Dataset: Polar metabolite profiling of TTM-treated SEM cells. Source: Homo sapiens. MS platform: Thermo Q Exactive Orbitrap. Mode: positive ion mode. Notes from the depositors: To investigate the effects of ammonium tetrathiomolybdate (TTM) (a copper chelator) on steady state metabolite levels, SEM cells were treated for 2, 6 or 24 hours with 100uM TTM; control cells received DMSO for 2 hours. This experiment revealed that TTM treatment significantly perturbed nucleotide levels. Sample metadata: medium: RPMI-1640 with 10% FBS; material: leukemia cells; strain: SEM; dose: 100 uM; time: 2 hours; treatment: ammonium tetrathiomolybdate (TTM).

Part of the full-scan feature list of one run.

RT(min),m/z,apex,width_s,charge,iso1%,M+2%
0.92,237.197,3.0e6,97,-,-,-
1.34,627.536,1.6e6,12,1,35,-
1.36,790.562,4.1e6,16,1,48,-
1.36,904.593,2.5e6,17,1,53,-
1.36,836.546,1.9e6,14,1,61,-
1.36,538.521,1.8e6,16,1,38,-
1.36,906.607,1.6e6,15,1,54,23
1.36,838.561,1.5e6,14,1,54,-
1.36,788.546,1.3e6,9,1,38,-
1.36,880.591,1.1e6,16,1,51,-
1.38,854.570,2.1e6,16,1,54,-
1.38,700.573,2.0e6,16,1,24,-
1.38,87.399,1.9e6,5,-,-,-
1.40,748.527,1.2e6,22,1,61,-
1.40,654.333,1.1e6,12,1,36,-
1.40,722.512,1.1e6,21,1,47,-
1.42,786.602,6.5e7,25,-,-,-
1.42,810.602,1.6e7,22,1,45,-
1.42,808.586,1.5e7,21,1,54,-
1.42,832.587,8.7e6,17,1,51,-
1.42,812.617,8.4e6,24,-,-,-
1.42,782.571,7.9e6,21,1,52,-
1.42,834.602,6.9e6,20,1,52,-
1.42,814.633,5.2e6,32,-,-,-
1.42,744.555,5.1e6,29,-,-,-
1.42,836.616,3.7e6,21,1,44,-
1.42,744.592,3.7e6,24,1,44,-
1.42,780.555,3.1e6,17,-,-,-
1.42,756.555,3.0e6,21,1,52,-
1.42,774.601,2.7e6,29,-,-,-
1.42,87.399,2.4e6,5,-,-,-
1.42,724.529,2.3e6,25,1,49,-
1.42,856.585,1.9e6,16,1,63,-
1.42,716.560,1.9e6,23,1,49,-
1.42,792.556,1.7e6,25,1,50,-
1.42,830.571,1.7e6,14,1,51,-
1.42,84.507,1.5e6,5,-,-,-
1.42,695.360,1.4e6,14,1,41,-
1.42,792.591,1.3e6,16,1,55,-
1.42,184.074,1.2e6,25,-,-,-
1.42,804.552,1.2e6,15,1,62,-
1.42,726.544,1.1e6,29,1,47,-
1.42,858.601,1.1e6,14,1,53,-
1.42,87.511,1.1e6,21,-,-,-
1.42,84.285,1.1e6,20,-,-,-
1.44,788.617,3.4e7,31,1,46,12
1.44,758.570,3.1e7,21,1,46,-
1.44,784.586,1.4e7,22,1,49,-
1.44,806.571,7.6e6,18,1,54,-
1.44,730.540,5.7e6,20,1,43,-
1.44,706.540,5.3e6,24,1,44,11
1.44,768.554,3.7e6,30,1,51,-
1.44,772.586,3.5e6,25,1,53,-
1.44,705.588,3.1e6,32,-,-,-
1.44,704.526,3.0e6,18,1,46,-
1.44,84.509,2.6e6,22,-,-,-
1.44,766.538,2.6e6,25,1,53,-
1.44,794.606,2.5e6,20,1,54,-
1.44,770.569,2.1e6,33,-,-,-
1.44,81.394,1.5e6,21,-,-,-
1.44,87.398,1.5e6,16,-,-,-
1.44,800.617,1.4e6,25,-,-,-
1.44,84.621,1.2e6,23,-,-,-
1.44,87.624,1.1e6,28,-,-,-
1.46,718.539,2.0e6,28,1,44,-
1.46,838.632,1.7e6,23,1,53,-
1.46,862.628,1.3e6,28,1,61,-
1.46,798.601,1.0e6,20,1,53,-
1.48,760.586,7.5e7,26,1,46,14
1.48,732.555,4.0e7,23,1,44,-
1.48,787.605,3.1e7,24,-,-,-
1.48,703.576,2.1e7,32,-,-,-
1.48,746.607,7.0e6,28,1,47,-
1.48,718.576,6.7e6,23,1,41,17
1.48,746.571,6.5e6,32,1,49,14
1.48,752.560,3.9e6,33,1,47,-
1.48,813.622,3.9e6,28,-,-,-
1.48,815.637,2.9e6,26,1,32,-
1.48,772.622,2.8e6,29,1,50,-
1.48,745.559,2.3e6,29,-,-,-
1.48,768.591,2.3e6,23,1,45,-
1.48,770.606,1.8e6,23,1,56,-
1.48,813.685,1.8e6,55,-,-,-
1.48,84.508,1.8e6,29,-,-,-
1.48,781.559,1.4e6,21,-,-,-
1.48,818.640,1.4e6,40,-,-,-
1.48,675.544,1.3e6,24,-,-,-
1.48,776.556,1.3e6,26,-,-,-
1.48,844.653,1.3e6,36,1,61,-
1.48,399.251,1.0e6,23,-,-,-
1.50,434.313,1.0e7,20,1,27,4
1.50,774.638,3.0e6,35,1,45,11
1.50,750.543,2.5e6,24,1,47,-
1.50,796.622,2.3e6,29,1,50,-
1.50,701.557,2.1e6,22,-,-,-
1.50,775.605,1.5e6,28,-,-,-
1.50,766.575,1.4e6,20,-,-,-
1.50,778.575,1.2e6,33,1,52,-
1.50,798.637,1.2e6,24,-,-,-
1.50,794.569,1.1e6,23,-,-,-
1.50,730.576,1.1e6,59,1,43,-
1.52,421.318,3.5e6,22,1,27,-
1.52,706.593,1.1e6,26,-,-,-
1.54,393.287,1.6e7,22,1,23,4
1.54,704.580,9.4e6,28,-,-,-
1.54,376.260,7.6e6,21,1,23,-
1.54,442.038,3.3e6,15,1,18,8
1.54,474.011,2.9e6,20,1,17,13
1.59,149.060,1.3e7,22,1,11,-
1.59,315.123,3.6e6,20,1,20,-
1.59,754.574,1.8e6,46,-,-,-
1.59,311.186,1.6e6,14,1,23,-
1.61,524.373,1.9e6,26,1,36,-
1.61,483.065,1.3e6,61,-,-,-
1.61,522.357,1.3e6,24,1,31,-
1.61,731.607,1.0e6,33,-,-,-
1.63,332.150,2.5e6,18,1,23,-
1.65,251.165,3.1e6,17,1,19,-
1.65,163.076,1.9e6,25,-,-,-
1.65,496.341,1.2e6,29,1,30,-
1.67,360.181,3.7e6,18,1,21,-
1.67,269.175,2.1e6,17,1,17,-
1.67,228.196,2.0e6,72,-,-,-
1.67,449.350,1.3e6,8,1,19,-
1.69,74.097,2.5e6,9,-,-,-
1.69,264.079,1.2e6,28,1,20,37
1.71,280.137,1.8e6,43,-,-,-
1.75,380.164,2.1e6,27,1,22,-
1.75,160.043,1.7e6,25,-,-,-
1.77,335.107,1.9e6,24,1,21,-
1.77,393.160,1.4e6,27,1,20,-
1.77,176.071,1.0e6,22,-,-,-
1.88,226.181,1.3e6,32,1,19,-
2.05,517.123,1.3e6,15,1,26,-
2.07,459.069,1.9e6,17,1,22,9
2.25,239.149,1.9e6,50,1,11,-
2.27,192.160,4.1e6,45,1,9,-
2.34,153.103,1.3e6,21,1,13,-
2.36,360.363,7.1e6,75,-,-,-
2.36,195.123,5.5e6,45,1,8,-
2.54,332.332,3.4e7,76,1,25,-
2.56,125.071,5.1e6,50,1,8,-
2.56,361.367,1.9e6,74,-,-,-
2.60,151.097,2.2e6,21,1,7,-
2.67,221.056,3.4e6,13,1,12,-
2.69,169.098,8.4e6,24,1,9,-
2.69,187.061,2.2e6,62,1,10,-
2.69,212.056,1.9e6,16,1,8,-
2.77,79.021,1.1e7,5,-,-,-
2.79,305.304,5.3e6,65,1,10,-
2.79,140.071,1.1e6,45,-,-,-
2.81,83.061,7.9e6,17,1,4,-
2.81,184.061,1.8e6,16,1,10,-
2.81,417.022,1.4e6,18,1,23,-
2.81,475.076,1.1e6,16,1,26,-
2.83,155.082,1.1e8,9,1,8,-
2.83,179.082,1.0e6,22,-,-,-
2.85,79.021,1.7e7,12,1,2,4
2.85,324.065,1.2e6,15,-,-,-
2.88,304.300,2.3e7,66,-,-,-
2.88,199.108,2.1e6,25,1,10,-
2.98,141.066,6.7e6,16,1,7,-
3.00,123.056,2.1e6,21,1,10,-
3.06,126.055,5.9e6,13,1,7,-
3.08,127.087,2.4e6,7,-,-,-
3.10,477.952,3.6e6,39,-,-,-
3.10,198.077,1.5e6,58,-,-,-
3.12,243.113,2.7e6,14,1,6,-
3.13,121.076,5.5e6,8,1,10,-
3.15,185.082,1.7e6,14,-,-,-
3.19,137.071,1.0e7,25,1,9,-
3.19,139.087,7.2e6,16,1,8,-
3.19,121.076,7.1e6,13,1,8,-
3.19,208.109,1.2e6,16,-,-,-
3.21,289.092,2.6e6,18,1,14,-
3.21,127.039,2.1e6,18,1,8,-
3.21,343.131,1.3e6,14,-,-,-
3.23,193.078,2.4e6,15,1,19,-
3.23,377.163,1.4e6,15,1,23,-
3.23,289.066,1.2e6,20,-,-,-
3.25,185.093,3.5e8,29,1,9,1
3.25,149.071,9.5e6,20,1,8,-
3.25,207.074,1.7e6,14,-,-,-
3.27,167.082,2.5e7,29,1,9,-
3.27,120.069,1.5e6,22,-,-,-
3.29,185.084,2.6e6,22,-,-,-
3.29,221.093,2.3e6,18,1,15,-
3.29,185.099,1.9e6,29,-,-,-
3.29,239.103,1.7e6,40,1,14,-
3.31,232.155,6.0e6,17,1,13,-
3.31,138.055,1.2e6,22,-,-,-
3.31,111.056,1.2e6,17,-,-,-
3.31,211.089,1.1e6,26,-,-,-
3.33,474.011,6.2e6,20,1,18,13
3.33,186.090,2.2e6,26,-,-,-
3.33,487.006,1.5e6,21,1,29,-
3.33,114.068,1.4e6,6,-,-,-
3.33,113.067,1.0e6,7,-,-,-
3.34,111.092,2.5e6,117,-,-,-
3.34,212.056,1.8e6,24,-,-,-
